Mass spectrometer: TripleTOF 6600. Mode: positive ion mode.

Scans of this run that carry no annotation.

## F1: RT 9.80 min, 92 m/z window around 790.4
544.7551 70
555.7225 65
569.6980 80
610.6808 74
615.6468 80
618.7223 78
620.5419 68
625.5705 56
633.5146 56
634.7496 57
639.6161 69
642.7377 57
644.6561 57
644.7299 70
647.6916 76
657.5721 70
665.5334 58
666.6026 68
672.4786 58
674.7230 65
701.7469 66
702.4949 59
714.5993 100
737.6376 81
815.3533 57
845.4147 58
1000.4710 63
1050.5897 57

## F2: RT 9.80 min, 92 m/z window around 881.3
608.5986 53
620.6625 72
634.6586 54
641.5858 58
651.5867 81
660.5082 59
662.5441 74
664.5403 78
677.5540 67
682.5714 67
694.6102 98
695.5441 57
695.6385 83
697.5493 53
705.5337 61
710.4925 61
715.5306 54
724.4824 93
727.5948 54
732.5715 54
737.4946 62
737.5609 78
746.3444 55
749.6591 71
764.5246 95
776.5236 100
790.6484 73
878.4370 77

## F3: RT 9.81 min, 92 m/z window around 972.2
669.4702 60
698.5697 74
716.8085 56
740.4744 57
746.3156 51
746.6111 51
747.4318 57
751.6465 51
752.5893 57
754.4638 51
756.6737 58
757.4736 90
761.4038 51
777.6589 65
782.5129 52
800.4792 59
810.4003 66
811.5101 53
821.4440 100
832.5867 60
838.5461 51
844.3758 51
849.4191 51
858.5444 55
866.2959 62
874.4581 89
898.6310 52
936.4515 64

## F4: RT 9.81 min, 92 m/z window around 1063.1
682.4100 55
732.3910 64
751.6677 65
758.4924 58
760.4810 65
768.5961 58
779.3732 81
787.4510 96
801.4438 60
836.5465 57
836.6237 53
848.5087 61
852.3420 100
861.5489 54
869.6100 58
874.5952 55
894.4698 47
896.4348 55
896.5903 55
898.4879 59
899.4395 59
911.4028 56
918.3842 48
939.5419 48
940.5688 73
974.4253 86
1159.6895 45
1194.4811 55

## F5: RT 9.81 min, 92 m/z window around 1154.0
724.5070 34
787.5180 38
799.4988 36
807.5203 48
840.5262 29
850.4161 29
850.4836 44
885.3685 100
912.4258 36
927.3242 38
938.3262 36
938.4517 31
938.4703 67
942.3916 36
946.5155 41
965.4364 37
969.4048 31
983.4850 47
984.4570 37
985.5870 40
994.4025 37
1000.4567 37
1001.4164 37
1011.3572 48
1034.5216 32
1050.5078 41
1059.4254 49
1159.5746 29

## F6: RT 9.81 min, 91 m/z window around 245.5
137.9611 13
141.9552 23
149.0191 27
182.9596 43
190.9371 18
205.0835 19
207.0317 17
208.9393 14
208.9970 24
210.9943 13
214.9128 29
217.1020 26
223.0604 53
223.9861 39
224.0630 13
224.1239 12
230.8853 22
236.8303 17
239.0866 20
240.9082 12
246.8601 27
267.0607 18
269.9539 100
271.9532 88
273.9521 18
277.8552 12
279.1552 35
281.0474 22

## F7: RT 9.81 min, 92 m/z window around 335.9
141.9549 7
214.9113 7
236.8290 12
238.8299 7
246.8620 11
258.8631 11
272.8809 10
277.8571 11
279.8540 7
281.0473 100
282.0471 26
283.0455 18
287.8828 6
294.8638 8
295.8843 8
297.0772 70
298.0805 18
299.0713 29
300.8907 8
301.1388 40
302.1410 8
308.0832 10
313.9024 15
318.8835 8
355.0659 9
358.8863 6
360.8852 8
371.0966 12

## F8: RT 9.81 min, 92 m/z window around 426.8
214.9123 26
302.8192 30
318.7886 34
320.9192 28
353.7564 22
362.8868 25
368.7967 23
371.7920 51
375.7862 29
377.7932 23
385.8052 23
393.2860 50
393.3465 25
401.7949 24
403.8091 31
404.7905 51
408.7868 27
412.7872 31
413.8068 35
417.8045 38
430.8907 31
441.7986 72
445.1128 22
445.7988 59
447.7912 29
449.7897 100
450.7899 29
463.8074 34

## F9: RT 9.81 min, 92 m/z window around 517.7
281.0453 6
367.7885 5
371.7972 21
372.7962 8
385.8047 7
404.7896 12
413.8047 7
417.7989 6
429.8123 5
439.8030 12
441.7969 100
442.7977 38
443.8006 29
444.7958 6
445.7913 91
446.7954 26
447.7885 9
447.8068 8
449.7855 32
450.7869 11
458.8233 6
459.8049 15
462.8015 5
463.7970 11
467.7983 5
482.8192 14
486.7354 6
486.8213 7

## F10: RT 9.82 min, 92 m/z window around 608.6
355.0660 50
413.8125 19
441.7967 57
442.7953 29
452.8368 20
454.8346 54
455.8345 25
488.7202 25
498.8508 23
500.8393 66
500.8597 52
501.8406 30
506.6750 18
509.7327 23
511.6918 21
513.8836 27
517.7192 29
517.8798 21
539.6208 18
541.7498 30
557.8954 26
559.6519 22
559.8953 100
560.8988 29
561.8958 26
564.7080 21
612.1681 20
985.5593 29

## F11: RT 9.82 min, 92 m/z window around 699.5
429.0839 52
510.7926 50
524.7282 75
531.6287 51
538.6613 58
555.7462 62
557.6650 98
559.6716 67
567.6340 76
576.5583 58
576.6569 100
577.6479 97
583.5754 53
583.7382 53
590.6151 51
592.5894 59
598.6276 54
609.7073 81
611.7333 54
613.6462 87
624.7121 66
629.6398 49
641.6747 50
643.7273 56
645.0588 78
657.5780 51
661.6152 54
720.3194 53

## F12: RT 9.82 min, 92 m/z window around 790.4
136.0737 68
571.7348 53
593.6563 54
599.5505 55
606.6206 55
608.6686 83
612.6496 55
629.6627 81
639.5350 56
645.5856 82
653.5992 89
671.6497 58
672.5319 64
674.5328 58
680.0554 58
684.5485 65
684.6097 52
713.6194 93
715.6261 76
721.6166 100
725.5114 60
729.5153 67
748.3623 68
761.3336 55
777.6808 97
904.3828 60
918.4610 53
961.5112 69

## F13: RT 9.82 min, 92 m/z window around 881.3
615.6890 73
617.6385 66
641.6570 74
646.6899 67
656.5305 68
662.5536 76
674.5511 69
674.6641 69
684.5887 100
709.5681 86
718.5847 87
724.5168 79
734.6602 72
735.6758 72
745.5921 64
752.5126 65
752.5674 73
753.4980 65
753.5552 69
758.2539 65
765.4985 65
780.3698 82
818.5910 76
840.5078 68
869.4736 69
900.4067 71
900.8984 84
1060.4148 77

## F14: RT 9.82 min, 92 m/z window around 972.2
227.0962 57
606.6120 57
627.5800 51
671.6362 56
673.1894 60
680.0444 53
685.5930 53
700.0278 54
710.4330 70
740.4862 63
742.9589 55
747.4896 63
749.6499 64
757.5262 56
760.3674 100
781.4843 57
795.3767 57
820.4444 58
827.4850 83
860.7549 68
874.4563 64
876.5070 52
881.5847 78
894.6615 69
911.4009 61
916.5616 70
944.4279 71
1195.4836 50

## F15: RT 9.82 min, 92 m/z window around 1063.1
185.0903 52
655.5125 65
722.3770 60
741.5949 61
785.6121 71
788.5000 55
789.4665 71
814.4335 56
822.3455 64
846.3912 74
847.9387 49
852.5369 66
870.4409 62
879.5038 100
884.4399 54
884.5833 50
889.4875 50
892.4806 63
896.0176 67
912.4208 68
922.4704 60
924.4399 51
927.5319 60
928.5715 77
943.6360 60
971.5200 53
983.4813 53
992.5059 80

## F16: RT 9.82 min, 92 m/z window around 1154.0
136.0760 49
797.3709 73
830.5986 42
841.4709 85
868.5898 51
878.3852 65
878.5038 94
880.6064 47
882.4999 44
904.4842 59
931.4594 67
943.3734 60
944.3787 60
961.4131 38
964.4398 38
968.2095 38
978.5307 61
981.3834 69
984.4324 61
985.2742 38
986.5486 100
987.2920 54
1001.5455 39
1003.3107 39
1010.4296 78
1013.1970 39
1021.4929 39
1052.4866 71

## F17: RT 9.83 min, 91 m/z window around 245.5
137.9609 12
141.9550 19
149.0210 33
182.9601 42
190.9350 16
205.0819 33
207.0287 23
208.9409 12
208.9956 20
213.1440 12
214.9137 23
217.1046 22
219.1706 18
223.0615 49
223.9863 37
230.8869 21
236.8314 15
239.0854 24
246.8601 29
258.8828 12
264.2274 12
267.0587 16
269.9543 100
271.9524 98
273.9510 16
279.1545 41
281.0467 25
287.8866 12

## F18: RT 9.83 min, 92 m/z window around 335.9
141.9548 7
214.9146 7
236.8301 10
246.8572 8
254.8716 6
258.8569 7
259.8777 5
272.8744 9
277.8535 11
281.0480 100
282.0482 34
283.0467 19
287.8840 6
297.0798 69
298.0777 23
299.0648 25
300.0691 7
300.8741 6
301.1378 47
302.1404 9
308.0874 11
313.9018 12
318.8870 7
327.0710 6
355.0644 9
360.8860 9
371.0959 15
371.3139 7

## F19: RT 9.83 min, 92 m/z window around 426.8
318.7908 49
320.9172 31
330.7855 34
353.7649 41
359.7907 50
363.7852 36
367.8005 39
369.7972 37
371.7907 58
372.7998 39
373.8482 36
377.7838 33
385.8148 49
393.2901 49
399.1823 33
399.3381 43
404.7928 61
412.7972 31
413.8075 53
421.3246 49
428.8851 43
429.0808 35
430.8819 40
441.7976 75
442.7981 34
445.1138 32
445.7946 67
449.7873 100

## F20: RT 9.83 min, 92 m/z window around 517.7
369.7958 8
371.7917 31
372.7905 9
402.7919 6
404.7876 14
413.8029 10
415.8000 7
417.8014 7
439.8022 14
440.8002 7
441.7972 100
442.7967 38
443.7944 30
444.7944 8
445.7917 79
446.7953 21
447.7924 14
449.7866 36
450.7874 12
458.8281 6
459.8101 10
460.8073 6
463.8008 17
464.8043 7
482.8232 14
483.8260 6
486.8178 19
500.8334 7

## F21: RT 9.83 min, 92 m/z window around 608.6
355.0703 42
440.7071 25
441.7950 23
454.8393 47
455.8377 39
480.7321 30
482.7235 39
490.6996 25
494.7069 27
498.6988 23
500.8416 71
501.8490 47
512.7292 23
513.8984 30
515.8854 24
527.8070 24
540.6646 25
540.7645 24
552.7233 23
558.7191 32
559.8849 100
560.8937 70
561.9114 23
564.6183 24
572.6297 30
574.6937 24
579.7294 33
598.2927 33

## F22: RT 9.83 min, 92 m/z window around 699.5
188.0667 45
442.8058 59
510.7089 48
534.6144 65
539.6602 51
557.6286 52
563.5944 69
567.6508 85
574.7379 45
583.6777 64
585.6561 49
592.6345 48
592.7036 45
594.5770 54
602.6671 50
606.6397 50
616.6573 46
619.5502 61
620.6673 57
625.6370 53
627.6220 100
629.5435 47
639.6462 49
644.5087 58
670.3745 44
701.3425 58
1052.5275 44
1150.5642 72

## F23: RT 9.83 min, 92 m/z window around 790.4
484.2436 72
566.7094 44
572.7891 53
579.7485 40
583.2774 40
591.6212 41
592.6249 41
603.6812 46
604.5683 41
616.6279 42
619.6152 42
625.5698 47
629.6627 68
634.6243 56
640.5984 45
641.5807 42
662.6988 53
670.4872 48
674.5097 48
678.6540 44
685.5789 49
689.8658 44
690.5171 56
697.6282 54
704.6455 52
721.3343 100
764.3820 46
772.8132 41

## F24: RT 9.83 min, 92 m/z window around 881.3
224.1201 52
583.6404 62
633.6783 58
671.6432 73
679.5737 60
686.6030 88
687.2531 61
697.5787 58
699.4642 61
700.3090 54
703.5386 96
714.0204 52
714.5373 83
718.5590 62
722.5917 76
730.5366 56
743.4918 53
744.5963 88
745.5706 56
758.5515 64
758.7488 71
785.4828 65
787.6629 58
788.6096 94
798.4995 58
819.6368 74
894.4370 100
901.4065 54

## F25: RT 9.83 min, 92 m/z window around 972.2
292.1274 73
632.5157 59
692.5797 62
698.5076 89
721.5644 63
751.5128 64
752.6172 86
764.6915 58
792.4571 55
799.6647 66
800.5486 74
812.6277 67
814.5886 97
828.4474 60
833.4390 60
833.5546 53
838.5655 68
858.4385 76
874.5372 100
879.4373 62
892.5128 62
948.5029 56
950.4308 60
954.5310 72
985.4382 65
1044.5157 76
1085.5333 64
1195.6157 72

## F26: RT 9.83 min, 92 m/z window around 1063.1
526.2095 54
741.6089 73
750.5468 61
772.5399 58
796.4837 67
798.5015 63
815.6271 68
820.3767 77
825.2108 85
825.7858 68
839.3933 69
847.3932 69
847.4669 78
848.4758 61
860.3714 57
862.5251 78
878.4526 66
880.4725 79
881.6042 71
882.3863 88
903.4273 54
906.4877 54
914.4654 67
937.5574 100
940.4849 64
949.3638 73
963.4269 74
972.4100 56

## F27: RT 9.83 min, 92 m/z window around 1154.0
740.4544 79
796.5304 59
816.5799 100
819.4558 50
829.4664 87
847.4509 48
853.4730 55
866.3776 48
867.4471 82
875.4665 62
878.4193 83
885.4522 62
888.3912 49
891.5149 94
894.4838 63
909.3995 56
926.4612 96
930.4969 57
933.2943 50
944.4660 65
947.4327 54
949.4677 79
966.4261 65
979.4142 51
992.4404 51
993.4272 55
994.5430 81
1158.6074 48

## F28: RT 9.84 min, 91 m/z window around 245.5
141.9561 19
149.0212 29
182.9586 39
201.0026 12
205.0817 23
207.0309 24
208.9388 13
208.9954 14
214.9148 24
217.1036 26
219.1704 51
223.0605 57
223.9855 30
230.8866 17
236.8298 12
238.9126 13
239.0892 17
246.8590 30
258.8814 12
264.2300 39
267.0583 13
269.9549 100
271.1849 14
271.9533 78
273.1636 13
273.9505 16
279.1554 42
281.0472 27

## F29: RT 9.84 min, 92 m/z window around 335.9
141.9558 7
236.8304 11
238.8292 6
246.8586 8
258.8589 8
272.8748 10
277.8561 8
279.8570 8
281.0485 100
282.0480 27
283.0439 15
295.8870 8
297.0788 64
298.0788 19
299.0608 25
300.8712 7
301.0616 6
301.1382 43
302.1408 6
308.0876 12
313.9032 20
318.8831 6
349.1957 5
354.9289 7
355.0680 7
360.8867 8
371.0956 10
371.3144 7

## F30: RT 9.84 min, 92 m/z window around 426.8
246.8649 31
288.9219 35
318.7906 45
320.9153 34
363.7892 42
371.7958 65
385.8180 33
387.0337 32
390.7666 31
393.2903 49
399.3422 39
401.7993 36
404.7890 65
407.7770 39
410.7787 33
412.8152 31
413.7995 39
421.3261 46
425.2144 39
429.0818 32
430.8796 68
441.7969 88
442.8018 49
445.1137 42
445.7912 51
449.7863 100
453.7721 34
459.8108 38

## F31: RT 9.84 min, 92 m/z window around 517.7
281.0483 6
371.7934 21
372.7929 7
400.7978 5
402.7941 5
404.7877 17
413.8000 12
439.8029 11
441.7979 100
442.8022 29
443.7971 35
445.7906 90
446.7918 26
447.7935 13
449.7848 33
450.7911 7
451.7873 5
459.8073 11
460.8073 6
461.8081 6
463.8016 12
477.8145 5
482.8195 11
483.8258 7
484.8186 5
486.8158 9
500.8419 6
504.8332 5

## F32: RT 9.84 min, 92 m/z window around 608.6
355.0674 32
441.8034 63
452.7235 29
454.8377 29
476.7223 23
479.7531 30
484.9578 23
486.7021 30
488.7528 33
496.6808 28
496.7536 24
500.8409 71
501.8409 28
513.7294 35
513.9121 23
517.6866 28
517.8822 34
521.6990 23
522.5829 26
531.7238 30
544.6672 23
554.7364 24
556.6530 34
557.8954 28
558.7275 26
559.8976 100
560.9081 25
576.7430 25

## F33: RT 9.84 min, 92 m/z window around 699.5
188.0663 74
205.0959 74
316.1257 96
318.1791 85
488.7166 70
526.7030 73
534.7319 82
547.6761 86
552.6614 84
561.6068 75
565.8131 81
576.6776 79
579.6121 89
584.6625 83
588.5101 77
590.6122 70
590.6749 70
599.6401 100
600.6381 77
652.6037 88
682.4100 76
690.1572 87
691.4062 73
696.6191 83
712.3489 70
721.3303 74
920.4266 88
1063.5525 90

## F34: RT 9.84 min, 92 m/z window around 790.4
298.1716 55
544.6533 80
560.7917 75
589.6457 55
591.6161 61
597.6829 56
598.6550 56
611.6088 53
616.6611 68
621.7481 79
624.5931 74
637.5998 69
647.6707 58
649.6396 64
657.4934 82
660.6608 76
667.5909 100
672.5301 59
675.6578 68
683.5807 57
689.7565 75
694.6312 54
696.6024 72
698.6093 63
700.5872 72
702.5639 54
720.5438 55
835.3898 66

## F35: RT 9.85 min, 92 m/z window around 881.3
581.5297 53
598.6811 48
622.6238 49
625.6158 44
650.5629 100
668.5828 76
672.6612 51
673.5630 45
676.6418 62
690.6199 69
691.4973 60
696.5339 46
698.4848 58
699.7800 46
705.5827 46
719.5506 61
741.5305 47
742.1611 53
742.5361 47
749.6373 63
750.5501 48
750.6155 48
763.3994 54
793.5699 43
798.4192 49
821.4365 44
900.4323 42
916.4578 53

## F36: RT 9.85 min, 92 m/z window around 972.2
292.1307 100
298.1705 68
506.2707 50
597.2615 49
717.6364 48
735.4276 49
736.5020 49
740.3755 66
742.4252 68
745.5126 69
749.5366 49
751.5469 55
757.0568 50
776.5476 67
777.3383 50
814.6129 60
826.4191 58
853.8747 53
862.4030 80
869.5092 47
875.4026 71
899.9372 54
913.4262 70
932.4403 49
945.4708 49
1061.5414 52
1119.5712 60
1166.5297 55

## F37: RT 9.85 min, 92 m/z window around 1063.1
205.1002 45
292.1344 43
676.2793 56
709.6417 58
727.4116 52
747.5501 46
765.5662 67
802.3431 55
808.7026 48
812.3810 69
818.5009 69
851.4060 70
855.3383 56
870.3873 92
870.8867 64
877.4888 100
878.3959 54
883.3814 57
899.5118 51
902.4640 87
911.9017 58
913.5221 44
916.2134 51
918.6146 58
933.5020 52
937.3699 44
973.4458 79
1035.5682 54

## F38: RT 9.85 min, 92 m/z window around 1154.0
760.3913 45
770.6124 48
798.5864 46
822.6606 47
825.4241 100
855.5334 57
874.4130 45
877.3599 81
882.5107 48
886.4287 52
888.4996 52
892.4172 58
905.3696 52
908.5819 46
910.2986 62
910.4879 52
914.3758 53
919.6471 46
932.2623 46
935.3523 67
957.5787 54
961.4442 47
965.3829 41
966.3820 41
970.5799 68
1000.4952 41
1012.4914 97
1015.4653 52

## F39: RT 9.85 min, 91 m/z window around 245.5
141.9563 17
149.0202 26
182.9583 38
190.9368 17
205.0818 25
207.0265 16
208.9416 14
208.9973 18
214.9130 20
217.1026 25
219.1701 86
220.1740 12
223.0607 48
223.9854 38
224.1265 12
230.8862 20
236.8302 17
239.0858 22
246.8597 45
264.2288 67
265.2301 13
267.0592 15
269.9545 100
271.9517 86
273.9506 18
279.1547 41
281.0496 22
287.8853 12

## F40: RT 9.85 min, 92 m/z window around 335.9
141.9568 9
236.8265 9
246.8583 10
258.8619 11
272.8746 10
277.8552 10
279.8590 6
281.0472 100
282.0477 29
283.0449 20
294.8642 7
295.8882 6
297.0783 79
298.0805 21
298.8768 6
299.0681 30
300.0649 7
300.8748 13
301.1368 51
302.1412 8
308.0871 12
313.9026 15
314.9013 6
341.8971 6
355.0634 9
360.8854 6
371.0966 14
371.3105 7

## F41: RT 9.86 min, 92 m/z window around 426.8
255.1949 34
318.7886 36
341.0130 34
359.7870 44
363.7857 37
365.8172 41
367.8060 32
371.7900 99
372.7923 35
392.8050 34
393.2979 42
399.3428 32
400.7971 44
402.8346 32
404.7888 45
406.8262 35
408.7838 44
413.8042 36
429.0803 43
430.8835 39
432.8794 37
441.7983 67
445.1221 45
445.7959 45
446.7923 33
449.7865 100
450.7862 32
467.7972 36

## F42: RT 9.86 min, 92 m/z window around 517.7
367.7979 5
369.7978 5
371.7897 20
372.7939 5
400.7943 5
404.7875 11
413.8045 5
439.8015 10
441.7969 100
442.7983 32
443.7942 27
444.8008 5
445.7920 95
446.7902 23
447.7915 16
448.7912 6
449.7852 36
450.7845 8
453.7818 5
454.8218 5
459.8097 17
460.8081 8
461.8059 5
463.7991 13
465.8081 5
482.8245 11
486.8189 11
503.0953 5

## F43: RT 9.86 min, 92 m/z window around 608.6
355.0675 46
405.8435 28
406.7764 29
441.7943 24
453.7774 22
454.8399 53
480.7471 30
485.7335 26
493.7695 24
497.6518 26
498.7262 29
500.8498 87
501.8481 57
504.7092 25
513.8942 25
514.6723 24
520.8041 24
523.6705 25
524.7263 27
529.6955 27
537.6528 26
549.6880 32
559.8989 100
560.8909 47
572.7286 22
605.2308 25
606.2677 23
615.1224 27

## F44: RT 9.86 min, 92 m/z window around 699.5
120.0792 62
161.0924 62
189.0851 51
205.0952 60
279.1005 59
316.1229 63
441.7960 55
510.6354 67
513.6519 55
522.6326 85
554.7261 61
565.7379 62
575.6774 58
577.7143 83
581.6012 63
597.6562 59
598.6625 64
599.6197 100
601.6627 55
614.5974 58
619.6032 69
628.6181 51
646.6666 52
698.3715 74
914.4387 67
964.4689 69
965.4791 66
1192.5830 54

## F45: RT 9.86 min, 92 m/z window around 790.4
136.0712 47
188.0694 48
292.1268 75
441.7961 46
589.7644 45
599.6573 64
613.0834 46
615.5983 67
636.6205 63
637.6421 60
649.5573 69
650.5222 53
655.7012 48
662.4650 48
663.6005 54
664.6681 54
676.6353 100
684.4774 65
687.6004 65
688.5550 44
698.5775 69
708.8355 44
709.4073 44
716.7957 45
723.5834 45
756.4211 46
785.3897 44
822.3544 45

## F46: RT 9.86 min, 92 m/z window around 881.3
630.7100 57
635.6058 58
647.1238 58
656.6041 78
659.0931 59
690.6271 100
702.5513 64
703.3740 61
710.7718 61
717.5406 75
719.4509 61
727.1900 62
733.5496 76
750.5192 90
751.5480 80
754.4583 70
757.5707 63
772.5334 71
789.8119 64
792.5720 64
796.5040 64
802.5457 97
810.3248 65
834.3509 66
853.3834 67
878.4431 60
887.3906 60
914.4564 69

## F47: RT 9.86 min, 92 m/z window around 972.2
169.1299 28
205.0956 40
227.1005 30
280.1667 49
292.1255 100
315.1360 29
354.1359 31
445.1973 37
615.2623 43
710.3459 51
744.3798 41
745.5623 27
750.4750 27
757.0296 27
767.6171 27
768.5193 27
786.4921 46
807.4370 31
808.5720 28
830.2507 28
846.4370 38
867.3962 32
895.3743 29
945.4599 30
968.3846 34
1024.7545 31
1028.4083 31
1069.5270 28

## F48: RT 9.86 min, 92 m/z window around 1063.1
753.4240 48
762.4974 48
790.6923 46
792.5844 55
805.3911 62
811.4705 50
819.4814 47
820.5994 62
821.6334 62
825.4135 44
826.4068 63
836.4617 63
845.4254 57
857.4783 51
858.8494 51
868.4120 71
876.4385 64
878.3322 58
878.4624 45
886.5875 84
891.5035 52
891.5580 52
918.4318 89
933.5705 80
939.5015 100
942.4266 47
975.6310 48
1066.4921 50

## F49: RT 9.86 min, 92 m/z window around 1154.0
120.0774 64
299.1681 49
396.1893 48
778.4377 68
825.4116 47
840.4591 55
849.5383 71
850.4627 55
851.3795 55
851.5657 95
854.4205 55
862.4626 63
871.4308 72
877.7632 100
880.4532 56
889.5673 64
890.5156 48
890.5784 48
896.5026 57
940.4401 83
957.4115 63
969.9958 67
973.6186 76
975.4533 51
1083.5764 44
1089.4786 45
1168.3002 46
1192.6138 56

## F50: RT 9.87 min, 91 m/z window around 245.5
137.9624 14
141.9574 16
149.0193 22
182.9595 42
205.0839 16
207.0275 14
208.9406 13
208.9948 16
214.9126 27
217.1015 24
219.1714 100
220.1753 13
223.0601 46
223.9846 28
230.8875 20
236.8295 17
239.0857 18
246.8592 31
258.8838 12
264.2296 78
265.2327 17
267.0612 12
269.9548 95
271.9526 81
273.9516 21
279.1551 31
281.0480 21
287.8853 13

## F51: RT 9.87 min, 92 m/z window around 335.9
141.9552 9
214.9110 7
236.8304 15
246.8587 11
254.8642 7
258.8605 15
259.8646 7
272.8756 13
277.8539 15
279.8572 9
281.0488 100
282.0483 31
283.0461 16
295.8846 7
297.0768 75
298.0808 20
299.0607 17
299.0772 14
300.8693 10
301.1366 63
302.1376 8
308.0855 17
313.8964 8
313.9103 9
355.0669 12
358.8879 8
360.8858 8
371.0977 10
